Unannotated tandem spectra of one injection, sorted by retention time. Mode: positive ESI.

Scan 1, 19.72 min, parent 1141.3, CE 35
strong (>30%): 1082.5 1083.6 1122.7
medium (5-30%): 1123.7
weak (<5%): 1112.6 1011.6 1054.7 984.5 915.4 1010.6 1055.8 916.6 1079.7

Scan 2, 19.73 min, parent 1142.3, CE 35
strong (>30%): 1083.6 1123.6
medium (5-30%): 1084.6 1082.9 1124.6
weak (<5%): 1055.8 1011.7 1012.6 1054.9 1113.9 1081.1 1114.8 870.6 1105.2 915.7 899.4 1095.5

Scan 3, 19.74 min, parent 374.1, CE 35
strong (>30%): 356.0 131.9
medium (5-30%): 307.2 194.9 168.9 136.0 179.2 216.2 314.5 164.1 199.5 243.1 241.1 141.2 360.1 332.6 171.1 177.2

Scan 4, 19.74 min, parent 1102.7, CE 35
strong (>30%): 666.3 665.3 1084.6
medium (5-30%): 648.3 486.2 1044.4 485.3 647.3 892.4 487.3 1083.8 339.2 607.4 971.3 746.5 893.1 504.2 989.6

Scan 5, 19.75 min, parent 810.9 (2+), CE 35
strong (>30%): 736.6 680.1
medium (5-30%): 788.2 1164.5 722.6 737.5 681.0 1221.6 793.1 665.8 1065.5 1165.5 727.7 1222.6 994.5 1066.6
weak (<5%): 666.6 793.8

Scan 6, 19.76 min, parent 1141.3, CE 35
strong (>30%): 1082.5 1122.6 1083.6
medium (5-30%): 1123.7
weak (<5%): 1112.5 1011.5 1054.7 1078.6 897.6 1113.4 1114.0 1065.8 981.4 1055.7

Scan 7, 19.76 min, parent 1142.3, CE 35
strong (>30%): 1083.6 1123.7 1084.7
medium (5-30%): 1124.6 1082.5
weak (<5%): 1113.7 1011.8 1097.8 871.1 1012.6 1013.5 1056.5 900.3 574.6 1055.7

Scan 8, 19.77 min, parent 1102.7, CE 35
strong (>30%): 666.3 665.3 1084.7
medium (5-30%): 648.3 647.3 1044.5 485.4 486.4 892.4 1083.8 607.3 971.5 339.2 608.4 1043.4 1074.6 487.4 893.5

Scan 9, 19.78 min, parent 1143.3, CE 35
strong (>30%): 1084.7 1124.6
medium (5-30%): 1085.6 1084.0 1125.7 1014.5 1083.0
weak (<5%): 1013.5 994.8 1114.8 740.4 1113.8 1000.1 1127.5 828.6 1128.5 981.4 869.5

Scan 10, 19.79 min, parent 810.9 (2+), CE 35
strong (>30%): 736.6
medium (5-30%): 679.9 680.5 666.1 1164.5 787.9 788.5 1165.6 737.5 1221.5 722.4 793.2 723.2 727.6 1065.4 801.8
weak (<5%): 1066.5 1222.6

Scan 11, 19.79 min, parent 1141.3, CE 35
strong (>30%): 1082.6 1083.7 1122.7
medium (5-30%): 1123.7
weak (<5%): 1011.4 1112.5 1054.7 915.7 1012.7 1055.7 1078.6

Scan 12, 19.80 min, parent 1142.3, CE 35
strong (>30%): 1083.7 1123.6
medium (5-30%): 1084.6 1124.8 1082.7
weak (<5%): 1012.6 899.6 1055.7 565.1 1114.6 1113.9

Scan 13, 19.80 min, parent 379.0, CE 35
strong (>30%): 311.0 310.1
weak (<5%): 217.1

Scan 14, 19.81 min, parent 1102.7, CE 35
strong (>30%): 665.2 666.2 1084.6 1044.5 648.4
medium (5-30%): 647.4 485.3 892.4 486.3 971.6 487.3 607.3 608.4 1083.6 504.3 1043.4 1074.6 339.3

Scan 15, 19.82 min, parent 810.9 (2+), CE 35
strong (>30%): 736.6 680.1
medium (5-30%): 1164.6 666.1 788.6 787.9 722.6 793.5 737.5 680.9 1065.5 1221.6 1165.6
weak (<5%): 801.7 994.5 727.9 1066.5 1222.6

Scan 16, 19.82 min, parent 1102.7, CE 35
strong (>30%): 665.3 666.4 1084.7 647.4
medium (5-30%): 648.4 486.3 1044.5 485.2 1043.5 1083.5 607.3 892.4 971.6 970.5 339.2 893.4 608.4 504.2

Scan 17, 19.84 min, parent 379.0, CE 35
strong (>30%): 311.0 310.0
weak (<5%): 217.2 185.2

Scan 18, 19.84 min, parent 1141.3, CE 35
strong (>30%): 1082.6 1122.7 1083.7
medium (5-30%): 1123.7 1081.6
weak (<5%): 1011.6 1054.6 1112.5 1012.6 1055.6 1010.8

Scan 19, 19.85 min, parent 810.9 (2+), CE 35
strong (>30%): 736.6 680.1
medium (5-30%): 788.1 1164.5 666.0 737.5 793.2 1165.6 723.2 1065.5 1221.6 722.4 728.3
weak (<5%): 994.5 793.9 1222.7 681.0 789.0

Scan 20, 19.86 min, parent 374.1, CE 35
strong (>30%): 195.1
medium (5-30%): 177.1 338.9 356.1 356.8 211.8
weak (<5%): 337.4 347.3 325.2 366.4 180.1 142.1 243.0 261.3

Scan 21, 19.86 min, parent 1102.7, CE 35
strong (>30%): 665.3 666.4 1084.7 647.3
medium (5-30%): 648.4 486.3 1044.4 485.3 1083.8 892.4 1043.5 608.3 607.5 339.4 971.5 893.5 632.4 487.2

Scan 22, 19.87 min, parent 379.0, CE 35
strong (>30%): 311.0 310.0
weak (<5%): 217.1 185.1

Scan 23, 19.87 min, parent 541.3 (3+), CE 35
strong (>30%): 736.9
medium (5-30%): 491.6 509.9 525.8
weak (<5%): 498.2 680.5 484.2 994.6 626.2 457.4 456.4 524.5 405.4 482.4

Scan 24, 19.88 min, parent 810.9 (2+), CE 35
strong (>30%): 736.6
medium (5-30%): 680.5 679.8 1164.6 788.1 666.1 737.5 1165.6 1221.5 1065.6 793.3 723.1 727.9 722.3
weak (<5%): 794.0 1222.7 666.9 994.4

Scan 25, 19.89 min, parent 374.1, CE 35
strong (>30%): 195.1
medium (5-30%): 164.1 356.2 177.1 323.3 339.4 312.2
weak (<5%): 175.9 166.4 338.3 265.3 236.4 165.4 304.4 333.8 315.4 344.3 211.9

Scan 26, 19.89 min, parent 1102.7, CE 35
strong (>30%): 666.3 665.3 1084.6
medium (5-30%): 1044.4 647.3 648.4 485.3 486.3 892.4 1083.8 608.4 339.2 607.3 487.2 989.4 971.5 504.4 633.3

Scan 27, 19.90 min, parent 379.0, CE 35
strong (>30%): 311.0 310.0
weak (<5%): 217.1

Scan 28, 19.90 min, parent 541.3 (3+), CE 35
strong (>30%): 737.0
medium (5-30%): 491.8 525.8 510.0
weak (<5%): 520.5 497.9 583.1 489.7 680.4 483.8 456.3 519.4 729.0 626.5 739.0 1222.3 808.4

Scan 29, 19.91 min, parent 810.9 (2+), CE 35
strong (>30%): 736.7 680.1
medium (5-30%): 1164.5 722.7 787.9 666.0 793.2 1165.6 788.6 1221.6 1065.5 680.9
weak (<5%): 1222.6 727.8 994.5 1066.4 801.4 802.1

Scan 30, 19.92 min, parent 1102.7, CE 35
strong (>30%): 666.4 665.3 1084.6 648.4 647.3
medium (5-30%): 1044.4 486.3 485.3 892.4 971.5 1083.5 607.4 893.5 1043.3 339.2 608.4 1074.6 504.4

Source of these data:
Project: Comparison of leaf metabolites among spinach varieties 2
Accession: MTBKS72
